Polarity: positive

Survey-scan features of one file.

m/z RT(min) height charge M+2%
143.002 0.24 3.9e1 - -
297.102 0.26 3.5e1 - -
114.969 0.27 3.5e1 - -
154.975 0.29 3.6e1 - -
186.986 0.37 7.4e1 - -
141.970 0.43 6.1e1 - -
139.994 0.61 5.0e1 - -
297.096 0.61 3.9e1 - -
198.950 0.75 6.4e2 - -
214.929 0.75 5.4e2 - -
458.882 0.75 4.0e2 - -
182.974 0.75 3.5e2 - -
442.902 0.75 3.5e2 1 -
125.993 0.75 2.8e2 - -
328.917 0.75 2.8e2 - -
146.174 0.75 2.4e2 - -
112.014 0.75 2.1e2 - -
111.018 0.75 2.0e2 - -
556.888 0.75 1.7e2 1 -
474.861 0.75 1.7e2 - -
344.895 0.75 1.7e2 - -
312.940 0.75 1.3e2 - -
460.878 0.75 1.2e2 - -
183.974 0.75 9.9e1 - -
574.865 0.75 9.6e1 - -
128.028 0.75 9.1e1 - -
226.001 0.75 7.8e1 - -
151.045 0.75 6.9e1 - -
114.995 0.75 5.9e1 - -
655.889 0.75 5.3e1 - -
592.848 0.75 3.5e1 - -
130.976 0.75 3.2e1 - -
218.924 0.77 4.1e1 - -
131.137 0.78 2.3e2 - -
122.931 0.82 6.7e2 - -
175.130 0.85 2.3e2 - -
184.084 0.87 4.9e2 - -
133.069 0.87 1.5e2 - -
102.060 0.88 2.0e2 - -
134.057 0.88 8.3e1 - -
147.084 0.90 5.9e2 - -
177.073 0.90 5.3e1 - -
219.040 0.92 1.9e2 - -
263.031 0.95 3.3e2 - -
490.202 0.97 1.8e2 - -
145.058 0.97 9.1e1 - -
462.206 0.97 8.3e1 - -
448.193 0.97 7.2e1 - -
289.108 0.97 4.8e1 - -
358.116 0.99 2.2e3 - -
381.098 0.99 1.1e3 1 -
438.082 0.99 7.0e2 - -
182.042 0.99 3.8e2 - -
585.146 0.99 1.9e2 - -
276.020 0.99 1.8e2 - -
127.048 0.99 1.2e2 - -
476.187 0.99 1.2e2 - -
820.144 0.99 4.7e1 - -
184.037 0.99 4.7e1 - -
933.054 0.99 4.3e1 - -
115.045 0.99 3.8e1 - -
348.089 0.99 3.6e1 - -
189.049 0.99 3.2e1 - -
836.137 1.00 7.2e2 1 55
396.076 1.00 4.9e2 1 -
476.038 1.00 3.8e2 1 -
833.139 1.00 1.6e2 - -
931.070 1.00 1.2e2 1 -
543.149 1.00 1.0e2 - -
571.132 1.00 9.9e1 - -
570.147 1.00 9.2e1 - -
802.187 1.00 8.4e1 - -
835.137 1.00 5.7e1 - -
365.131 1.00 4.3e1 - -
653.062 1.00 3.1e1 - -
196.058 1.02 4.5e2 - -
130.094 1.02 2.2e2 - -
460.231 1.02 1.6e2 - -
513.995 1.02 5.7e1 - -
970.029 1.02 3.7e1 - -
842.123 1.02 3.2e1 - -
118.092 1.04 3.8e2 1 -
533.091 1.04 1.8e2 1 45
971.032 1.04 6.8e1 - -
674.082 1.04 6.2e1 - -
676.077 1.04 5.0e1 - -
373.024 1.05 2.9e1 - -
700.063 1.07 8.8e1 - -
719.062 1.07 2.9e1 - -
704.077 1.09 7.1e1 1 -
630.030 1.09 5.8e1 - -
720.063 1.09 5.6e1 - -
706.062 1.09 4.6e1 - -
233.984 1.09 3.6e1 - -
625.028 1.12 4.6e1 - -
189.053 1.12 3.7e1 - -
397.014 1.14 1.1e2 - -
628.029 1.14 9.8e1 - -
317.986 1.14 3.0e1 - -
628.037 1.16 1.2e2 - -
321.977 1.16 5.9e1 - -
236.970 1.16 4.2e1 - -
719.079 1.16 3.4e1 - -
324.989 1.17 2.6e2 1 44
495.994 1.17 1.1e2 - -
231.988 1.17 8.6e1 - -
277.990 1.17 7.1e1 - -
399.007 1.17 4.7e1 - -
386.014 1.17 3.5e1 - -
493.999 1.21 1.9e2 - -
702.052 1.21 4.4e1 - -
688.091 1.22 3.9e1 - -
263.028 1.26 4.7e1 - -
101.972 1.26 3.8e1 - -
145.966 1.31 5.7e1 - -
141.005 1.31 4.8e1 - -
555.168 1.33 5.9e1 - -
686.050 1.33 5.0e1 - -
182.042 1.34 2.2e2 - -
718.074 1.34 1.2e2 - -
481.982 1.34 1.0e2 - -
720.069 1.34 7.1e1 - -
356.172 1.34 6.0e1 - -
124.046 1.38 1.5e2 - -
115.973 1.38 3.9e1 - -
124.047 1.39 8.7e1 - -
184.999 1.39 5.1e1 - -
497.008 1.41 4.2e1 - -
141.970 1.41 3.2e1 - -
130.054 1.41 3.0e1 - -
143.968 1.43 1.5e2 - -
145.964 1.45 5.9e1 - -
297.101 1.46 3.5e1 - -
150.067 1.48 1.6e2 - -
157.985 1.48 1.1e2 - -
455.016 1.48 3.2e1 - -
308.104 1.50 1.3e3 - -
309.112 1.50 2.4e2 - -
732.084 1.50 9.1e1 - -
179.058 1.50 8.8e1 - -
734.082 1.50 6.3e1 - -
745.181 1.51 4.7e2 1 27
665.208 1.51 1.1e2 - -
587.141 1.51 3.5e1 - -
686.040 1.53 2.1e2 1 58
683.028 1.53 1.0e2 1 -
875.152 1.55 5.7e2 - -
438.080 1.55 2.4e2 1 -
325.097 1.55 1.4e2 - -
920.069 1.55 3.9e1 - -
101.049 1.55 3.1e1 - -
129.066 1.55 3.1e1 - -
358.116 1.56 2.7e3 1 14
196.053 1.56 1.9e3 - -
795.191 1.56 1.5e3 1 32
931.074 1.56 5.9e2 1 69
198.055 1.56 2.9e2 - -
197.061 1.56 2.6e2 - -
928.067 1.56 2.4e2 1 36
146.072 1.56 2.3e2 - -
877.150 1.56 1.8e2 1 24
1368.147 1.56 1.7e2 - -
935.070 1.56 1.6e2 1 30
1370.136 1.56 1.4e2 - -
128.061 1.56 1.1e2 - -
132.056 1.56 9.6e1 - -
1365.132 1.56 9.1e1 - -
476.036 1.56 5.9e1 - -
706.052 1.56 3.7e1 - -
926.074 1.56 3.0e1 - -
276.021 1.58 1.2e2 - -
851.118 1.58 5.5e1 - -
251.980 1.58 5.0e1 - -
465.993 1.58 4.9e1 - -
467.988 1.58 4.6e1 - -
921.078 1.58 4.1e1 - -
462.006 1.58 3.2e1 - -
147.079 1.58 3.0e1 - -
494.003 1.60 4.3e2 1 55
414.041 1.60 6.0e1 - -
948.105 1.60 5.8e1 1 70
416.038 1.60 3.2e1 - -
411.037 1.62 1.0e2 - -
492.004 1.62 5.3e1 - -
293.010 1.62 2.9e1 - -
178.049 1.63 4.6e1 - -
231.989 1.67 6.6e1 - -
366.112 1.67 4.5e1 - -
233.985 1.67 3.6e1 - -
366.118 1.68 4.1e1 - -
255.005 1.70 2.6e2 1 -
130.057 1.70 2.6e2 1 -
301.996 1.70 7.6e1 - -
502.139 1.70 5.0e1 - -
326.986 1.72 1.1e2 - -
277.049 1.72 4.1e1 - -
392.031 1.72 3.1e1 - -
213.977 1.73 2.8e2 - -
256.992 1.73 2.1e2 - -
228.981 1.73 8.0e1 - -
215.973 1.75 1.5e2 - -
211.977 1.75 2.9e1 - -
141.992 1.77 3.5e1 - -
145.963 1.79 8.5e1 - -
143.968 1.82 1.9e2 - -
184.996 1.82 7.6e1 - -
101.972 1.82 5.6e1 - -
141.004 1.82 5.5e1 - -
332.151 1.85 5.0e2 - -
186.981 1.85 7.2e1 - -
141.968 1.85 4.5e1 - -
196.058 1.85 2.8e1 - -
424.125 1.87 2.0e2 1 -
113.041 1.89 6.1e1 - -
818.185 1.89 5.0e1 - -
351.110 1.89 3.5e1 - -
165.064 1.92 3.3e2 - -
613.193 1.92 2.2e2 1 20
696.277 1.92 1.6e2 - -
136.084 1.92 1.5e2 - -
308.101 1.92 1.0e2 - -
484.143 1.92 8.9e1 - -
130.058 1.92 4.5e1 - -
691.135 1.92 3.5e1 - -
117.970 1.92 3.2e1 - -
408.019 1.94 5.0e2 - -
182.090 1.94 4.5e2 - -
215.992 1.94 3.5e2 - -
101.028 1.94 3.3e2 - -
172.001 1.94 2.4e2 - -
173.996 1.94 1.0e2 - -
241.169 1.94 4.6e1 - -
189.966 1.94 3.3e1 - -
410.028 1.94 3.2e1 - -
117.966 1.96 3.5e1 - -
821.195 1.97 5.2e1 - -
297.100 1.97 2.9e1 - -
778.338 1.99 4.2e2 - -
583.199 2.01 1.1e2 - -
508.017 2.02 3.1e2 - -
372.137 2.02 2.3e2 - -
510.016 2.02 1.7e2 - -
425.050 2.02 7.2e1 - -
192.062 2.04 7.1e1 - -
133.113 2.09 9.7e1 - -
132.108 2.11 4.2e2 - -
703.154 2.11 5.1e1 - -
143.000 2.16 2.9e1 - -
141.969 2.18 3.6e1 - -
195.080 2.19 7.1e1 - -
184.996 2.21 6.3e1 - -
307.096 2.23 3.0e1 - -
141.002 2.24 4.7e1 - -
186.967 2.26 3.6e1 - -
137.067 2.26 3.3e1 - -
141.004 2.31 5.4e1 - -
154.978 2.31 2.9e1 - -
500.147 2.38 1.1e2 - -
403.042 2.40 1.2e2 - -
146.072 2.41 2.7e2 - -
224.091 2.41 1.3e2 - -
524.033 2.41 1.2e2 - -
101.048 2.41 3.5e1 - -
226.083 2.43 3.3e2 - -
138.989 2.52 3.9e1 - -
139.994 2.53 2.8e1 - -
139.998 2.55 3.0e1 - -
131.058 2.58 5.4e1 - -
149.070 2.58 3.0e1 - -
120.087 2.62 2.1e2 - -
146.069 2.62 1.5e2 - -
534.994 2.62 7.4e1 - -
162.067 2.62 2.8e1 - -
433.054 2.67 1.6e2 - -
169.060 2.67 1.2e2 - -
384.036 2.67 8.2e1 - -
158.091 2.67 3.7e1 - -
158.972 2.69 6.9e1 - -
184.998 2.70 6.3e1 - -
154.978 2.72 3.1e1 - -
141.001 2.77 4.0e1 - -
140.963 2.77 2.9e1 - -
186.977 2.79 4.9e1 1 -
536.052 2.87 5.8e2 - -
538.051 2.87 3.4e2 - -
220.096 2.87 2.0e2 - -
401.173 2.87 1.9e2 - -
453.083 2.87 1.3e2 - -
296.025 2.87 9.6e1 - -
192.151 2.89 4.4e2 - -
188.121 2.89 3.0e2 - -
240.104 2.89 7.2e1 - -
137.974 2.96 3.0e1 - -
140.959 2.99 3.3e1 - -
246.990 3.01 1.8e2 - -
288.018 3.01 1.6e2 - -
248.987 3.01 7.4e1 - -
159.980 3.01 4.2e1 - -
117.968 3.03 6.6e1 - -
774.256 3.06 4.9e1 - -
138.990 3.06 3.7e1 - -
485.145 3.08 5.1e2 - -
100.018 3.09 3.3e1 - -
392.165 3.13 6.3e1 - -
141.967 3.13 4.2e1 - -
205.105 3.23 7.7e2 - -
189.085 3.23 2.2e2 - -
146.071 3.23 4.2e1 - -
146.068 3.25 3.8e1 - -
188.080 3.26 3.7e2 - -
100.514 3.26 1.4e2 - -
139.996 3.26 3.5e1 - -
140.963 3.28 2.9e1 - -
115.972 3.30 1.4e2 - -
141.005 3.30 4.3e1 - -
100.020 3.32 3.6e1 - -
141.970 3.33 3.8e1 - -
154.975 3.33 3.2e1 - -
1043.204 3.38 7.5e2 - -
234.112 3.38 2.4e2 - -
1040.198 3.38 1.9e2 - -
470.110 3.38 1.7e2 - -
414.178 3.40 3.5e3 - -
907.322 3.40 3.4e3 1 -
415.190 3.40 9.7e2 - -
416.186 3.40 6.2e2 - -
253.127 3.40 5.9e2 - -
381.161 3.40 5.5e2 - -
254.121 3.40 4.4e2 - -
184.126 3.40 2.8e2 - -
494.146 3.40 2.8e2 - -
203.142 3.40 2.2e2 - -
472.110 3.40 7.4e1 - -
380.009 3.40 5.4e1 - -
589.074 3.40 4.1e1 - -
382.016 3.40 3.2e1 - -
998.149 3.42 2.4e2 - -
1000.147 3.42 2.2e2 - -
207.070 3.43 7.1e2 1 -
369.131 3.43 4.7e2 - -
130.073 3.43 4.3e2 - -
505.017 3.43 3.9e2 1 -
508.014 3.43 4.7e1 - -
367.121 3.45 3.0e1 - -
773.255 3.49 4.5e1 - -
133.984 3.50 3.6e1 - -
138.990 3.55 4.7e1 - -
757.262 3.57 7.0e3 1 11
449.133 3.57 8.6e2 1 -
193.061 3.57 2.9e2 - -
813.183 3.57 1.9e2 1 59
546.086 3.57 7.7e1 - -
664.113 3.57 5.4e1 - -
904.326 3.57 5.1e1 - -
129.064 3.57 4.4e1 - -
665.110 3.57 4.3e1 - -
812.168 3.57 3.9e1 - -
705.142 3.57 3.4e1 - -
667.119 3.59 1.4e2 - -
611.193 3.62 1.3e3 1 -
137.973 3.62 3.2e1 - -
605.099 3.62 2.8e1 - -
147.053 3.64 1.9e2 - -
165.065 3.64 1.2e2 - -
429.058 3.64 7.4e1 - -
145.963 3.64 6.0e1 - -
186.969 3.64 3.3e1 - -
141.967 3.66 4.0e1 - -
138.986 3.71 4.5e1 - -
846.196 3.74 4.3e1 - -
595.197 3.76 7.4e3 1 5
433.135 3.76 3.1e3 1 -
1481.517 3.76 5.9e2 1 -
1537.440 3.76 5.3e2 1 65
744.285 3.76 4.9e2 - -
741.264 3.77 2.7e4 1 7
742.268 3.77 9.8e3 1 -
794.181 3.77 1.2e2 - -
1229.308 3.77 8.4e1 - -
768.224 3.77 7.0e1 - -
869.148 3.77 6.2e1 - -
844.208 3.77 5.4e1 - -
419.609 3.77 3.1e1 - -
797.185 3.79 3.0e2 1 53
530.089 3.79 1.7e2 - -
845.175 3.79 5.9e1 - -
129.064 3.79 5.7e1 - -
101.973 3.83 3.7e1 - -
771.275 3.84 1.7e2 - -
625.215 3.84 2.9e1 - -
207.076 3.86 5.9e2 - -
660.349 3.86 4.7e2 1 -
176.981 3.86 8.6e1 - -
491.068 3.86 7.9e1 - -
141.007 3.86 4.4e1 - -
595.198 3.89 6.8e2 1 -
600.326 3.89 3.7e2 1 -
757.262 3.91 6.5e1 1 -
140.962 3.95 4.4e1 - -
140.000 3.96 3.4e1 - -
